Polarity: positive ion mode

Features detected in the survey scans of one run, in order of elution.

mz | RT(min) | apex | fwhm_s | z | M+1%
461.379 | 15.49 | 9.6e1 | 7 | - | -
437.371 | 15.49 | 9.2e1 | 13 | - | -
495.462 | 15.49 | 8.3e1 | 22 | - | -
505.442 | 15.49 | 7.5e1 | 4 | - | -
501.408 | 15.49 | 6.6e1 | 4 | - | -
393.320 | 15.49 | 4.3e1 | 11 | - | -
576.414 | 15.49 | 4.1e1 | 5 | - | -
568.452 | 15.49 | 3.8e1 | 4 | - | -
417.308 | 15.49 | 3.7e1 | 6 | - | -
302.891 | 15.49 | 3.2e1 | 5 | - | -
556.455 | 15.50 | 1.1e2 | 12 | - | -
702.541 | 15.50 | 9.2e1 | 7 | - | -
646.622 | 15.50 | 8.7e1 | 16 | - | -
397.334 | 15.50 | 7.1e1 | 6 | - | -
431.331 | 15.50 | 5.3e1 | 5 | - | -
674.658 | 15.50 | 4.8e1 | 3 | - | -
273.164 | 15.50 | 4.1e1 | 5 | - | -
492.447 | 15.51 | 1.2e2 | 36 | - | -
498.394 | 15.51 | 1.1e2 | 17 | - | -
419.332 | 15.51 | 7.9e1 | 11 | - | -
499.396 | 15.51 | 7.5e1 | 15 | - | -
408.356 | 15.51 | 6.1e1 | 10 | - | -
474.393 | 15.51 | 5.6e1 | 9 | - | -
528.540 | 15.51 | 4.4e1 | 4 | - | -
692.685 | 15.51 | 3.5e1 | 4 | - | -
472.481 | 15.51 | 3.5e1 | 4 | - | -
600.505 | 15.52 | 1.2e2 | 9 | - | -
489.406 | 15.52 | 1.0e2 | 5 | - | -
529.416 | 15.52 | 9.1e1 | 4 | - | -
519.461 | 15.52 | 7.4e1 | 10 | - | -
557.461 | 15.52 | 7.2e1 | 10 | - | -
457.344 | 15.52 | 7.0e1 | 17 | - | -
617.555 | 15.52 | 7.0e1 | 6 | - | -
573.508 | 15.52 | 5.3e1 | 6 | - | -
351.272 | 15.52 | 5.3e1 | 6 | - | -
668.609 | 15.52 | 4.7e1 | 6 | - | -
542.572 | 15.52 | 4.7e1 | 5 | - | -
114.015 | 15.52 | 3.8e1 | 42 | - | -
597.621 | 15.52 | 3.7e1 | 3 | - | -
542.432 | 15.53 | 1.1e2 | 3 | - | -
401.288 | 15.53 | 9.0e1 | 12 | - | -
539.527 | 15.53 | 8.0e1 | 7 | - | -
662.644 | 15.53 | 6.2e1 | 10 | - | -
672.522 | 15.53 | 4.7e1 | 4 | - | -
637.640 | 15.53 | 4.7e1 | 6 | - | -
645.601 | 15.53 | 3.8e1 | 3 | - | -
117.961 | 15.53 | 3.2e1 | 12 | - | -
466.419 | 15.53 | 1.4e2 | 16 | - | -
424.364 | 15.53 | 1.0e2 | 38 | - | -
186.979 | 15.53 | 9.6e1 | 7 | - | -
422.363 | 15.53 | 8.3e1 | 12 | - | -
456.438 | 15.53 | 6.8e1 | 7 | - | -
595.595 | 15.53 | 6.6e1 | 15 | - | -
412.379 | 15.53 | 4.6e1 | 3 | - | -
584.593 | 15.53 | 3.9e1 | 5 | - | -
256.262 | 15.53 | 3.1e1 | 4 | - | -
530.458 | 15.54 | 9.3e1 | 7 | - | -
493.448 | 15.54 | 8.6e1 | 8 | - | -
271.271 | 15.54 | 7.6e1 | 7 | - | -
650.654 | 15.54 | 7.0e1 | 4 | - | -
554.453 | 15.54 | 6.2e1 | 6 | - | -
518.466 | 15.55 | 1.1e2 | 22 | - | -
604.572 | 15.55 | 1.1e2 | 22 | 1 | 59
468.443 | 15.55 | 1.0e2 | 4 | - | -
525.510 | 15.55 | 9.7e1 | 8 | - | -
473.370 | 15.55 | 9.3e1 | 17 | - | -
642.551 | 15.55 | 9.2e1 | 7 | - | -
537.518 | 15.55 | 9.1e1 | 5 | - | -
335.277 | 15.55 | 8.7e1 | 20 | - | -
491.423 | 15.55 | 8.7e1 | 18 | - | -
610.610 | 15.55 | 8.0e1 | 3 | - | -
476.412 | 15.55 | 7.7e1 | 53 | - | -
483.462 | 15.55 | 6.6e1 | 7 | - | -
453.776 | 15.55 | 5.6e1 | 5 | - | -
635.628 | 15.55 | 5.2e1 | 4 | - | -
553.434 | 15.55 | 5.1e1 | 3 | - | -
434.360 | 15.55 | 4.8e1 | 11 | - | -
684.635 | 15.55 | 4.0e1 | 3 | - | -
367.315 | 15.55 | 3.5e1 | 8 | - | -
531.429 | 15.56 | 1.0e2 | 3 | - | -
477.409 | 15.56 | 9.4e1 | 35 | - | -
607.590 | 15.56 | 8.1e1 | 20 | - | -
630.588 | 15.56 | 7.1e1 | 21 | - | -
409.343 | 15.56 | 6.1e1 | 2 | - | -
569.577 | 15.56 | 5.1e1 | 7 | - | -
500.411 | 15.56 | 4.3e1 | 9 | - | -
486.499 | 15.56 | 4.1e1 | 5 | - | -
660.507 | 15.56 | 4.1e1 | 6 | - | -
395.338 | 15.56 | 3.9e1 | 4 | - | -
747.568 | 15.56 | 3.9e1 | 4 | - | -
495.353 | 15.56 | 3.3e1 | 5 | - | -
648.636 | 15.57 | 8.6e1 | 13 | - | -
455.404 | 15.57 | 8.1e1 | 4 | - | -
436.378 | 15.57 | 6.9e1 | 11 | - | -
601.529 | 15.57 | 6.6e1 | 4 | - | -
513.512 | 15.57 | 6.6e1 | 5 | - | -
494.813 | 15.57 | 4.4e1 | 6 | - | -
174.963 | 15.57 | 3.7e1 | 4 | - | -
565.545 | 15.58 | 8.8e1 | 11 | - | -
468.379 | 15.58 | 7.2e1 | 9 | - | -
662.638 | 15.58 | 6.6e1 | 3 | - | -
635.619 | 15.58 | 6.4e1 | 5 | - | -
393.310 | 15.58 | 4.3e1 | 6 | - | -
398.353 | 15.58 | 3.7e1 | 7 | - | -
621.601 | 15.58 | 6.4e1 | 10 | - | -
583.596 | 15.58 | 5.5e1 | 7 | - | -
716.552 | 15.58 | 4.8e1 | 4 | - | -
597.610 | 15.58 | 4.4e1 | 7 | - | -
712.648 | 15.58 | 3.7e1 | 7 | - | -
533.480 | 15.59 | 1.0e2 | 3 | - | -
484.481 | 15.59 | 9.6e1 | 49 | - | -
497.477 | 15.59 | 9.1e1 | 22 | - | -
660.635 | 15.59 | 7.5e1 | 11 | - | -
593.577 | 15.59 | 7.1e1 | 9 | - | -
145.956 | 15.59 | 6.1e1 | 17 | - | -
142.991 | 15.59 | 5.1e1 | 19 | - | -
568.459 | 15.59 | 5.1e1 | 5 | - | -
472.371 | 15.59 | 4.7e1 | 10 | - | -
528.548 | 15.59 | 4.7e1 | 4 | - | -
525.402 | 15.59 | 4.0e1 | 5 | - | -
286.909 | 15.59 | 3.6e1 | 5 | - | -
401.287 | 15.60 | 1.0e2 | 7 | - | -
437.371 | 15.60 | 1.0e2 | 7 | - | -
495.469 | 15.60 | 9.6e1 | 7 | - | -
419.325 | 15.60 | 7.3e1 | 6 | - | -
462.386 | 15.60 | 6.9e1 | 7 | - | -
664.673 | 15.60 | 5.3e1 | 8 | - | -
460.366 | 15.60 | 5.1e1 | 9 | - | -
322.288 | 15.60 | 3.2e1 | 5 | - | -
560.512 | 15.61 | 1.3e2 | 27 | - | -
411.355 | 15.61 | 9.4e1 | 10 | - | -
579.555 | 15.61 | 9.3e1 | 3 | - | -
555.452 | 15.61 | 6.2e1 | 5 | - | -
469.448 | 15.61 | 5.7e1 | 7 | - | -
660.501 | 15.61 | 4.5e1 | 10 | - | -
509.470 | 15.62 | 1.2e2 | 4 | - | -
485.378 | 15.62 | 1.2e2 | 15 | - | -
461.373 | 15.62 | 1.0e2 | 6 | - | -
507.466 | 15.62 | 9.6e1 | 39 | - | -
547.485 | 15.62 | 8.8e1 | 9 | - | -
624.631 | 15.62 | 8.8e1 | 18 | - | -
493.440 | 15.62 | 8.1e1 | 4 | - | -
436.371 | 15.62 | 7.3e1 | 4 | - | -
363.279 | 15.62 | 6.0e1 | 10 | - | -
633.615 | 15.62 | 5.7e1 | 8 | - | -
541.546 | 15.62 | 5.6e1 | 9 | - | -
542.554 | 15.62 | 4.5e1 | 7 | - | -
465.402 | 15.63 | 1.3e2 | 14 | - | -
561.503 | 15.63 | 9.8e1 | 19 | - | -
443.337 | 15.63 | 9.5e1 | 8 | - | -
702.545 | 15.63 | 9.3e1 | 5 | - | -
642.577 | 15.63 | 7.7e1 | 5 | - | -
502.430 | 15.63 | 6.7e1 | 4 | - | -
589.540 | 15.63 | 6.5e1 | 3 | - | -
500.407 | 15.63 | 5.4e1 | 3 | - | -
351.268 | 15.63 | 4.9e1 | 8 | - | -
339.268 | 15.63 | 4.0e1 | 6 | - | -
542.445 | 15.64 | 1.1e2 | 6 | - | -
571.477 | 15.64 | 9.8e1 | 5 | - | -
575.527 | 15.64 | 9.4e1 | 9 | - | -
182.961 | 15.64 | 9.2e1 | 8 | - | -
407.330 | 15.64 | 6.5e1 | 15 | - | -
659.509 | 15.64 | 5.7e1 | 17 | - | -
354.288 | 15.64 | 5.2e1 | 8 | - | -
102.089 | 15.64 | 4.3e1 | 5 | - | -
417.309 | 15.64 | 3.9e1 | 4 | - | -
523.495 | 15.64 | 1.1e2 | 17 | - | -
509.479 | 15.64 | 1.0e2 | 27 | - | -
612.530 | 15.64 | 9.0e1 | 8 | - | -
591.563 | 15.64 | 7.9e1 | 4 | - | -
540.435 | 15.64 | 7.0e1 | 7 | - | -
457.349 | 15.64 | 6.6e1 | 7 | - | -
408.354 | 15.64 | 6.2e1 | 7 | - | -
790.590 | 15.64 | 5.0e1 | 6 | - | -
661.641 | 15.64 | 4.7e1 | 8 | - | -
511.387 | 15.64 | 4.7e1 | 5 | - | -
369.326 | 15.64 | 3.8e1 | 2 | - | -
521.479 | 15.65 | 1.1e2 | 20 | - | -
411.359 | 15.65 | 9.2e1 | 3 | - | -
501.400 | 15.65 | 7.4e1 | 17 | - | -
674.655 | 15.65 | 7.0e1 | 11 | - | -
670.605 | 15.65 | 6.6e1 | 4 | - | -
146.982 | 15.65 | 6.2e1 | 50 | - | -
431.330 | 15.65 | 5.8e1 | 7 | - | -
375.271 | 15.65 | 4.7e1 | 4 | - | -
684.623 | 15.65 | 4.2e1 | 4 | - | -
688.502 | 15.65 | 3.5e1 | 3 | - | -
675.648 | 15.65 | 3.1e1 | 11 | - | -
556.457 | 15.66 | 1.2e2 | 11 | - | -
512.405 | 15.66 | 9.6e1 | 7 | - | -
459.353 | 15.66 | 9.0e1 | 22 | - | -
585.489 | 15.66 | 7.8e1 | 14 | - | -
627.547 | 15.66 | 5.6e1 | 5 | - | -
688.664 | 15.66 | 5.1e1 | 18 | - | -
365.282 | 15.66 | 5.1e1 | 4 | - | -
426.386 | 15.66 | 4.7e1 | 4 | - | -
367.313 | 15.66 | 3.7e1 | 4 | - | -
144.983 | 15.67 | 1.3e2 | 49 | - | -
498.394 | 15.67 | 1.1e2 | 6 | - | -
558.493 | 15.67 | 1.1e2 | 4 | - | -
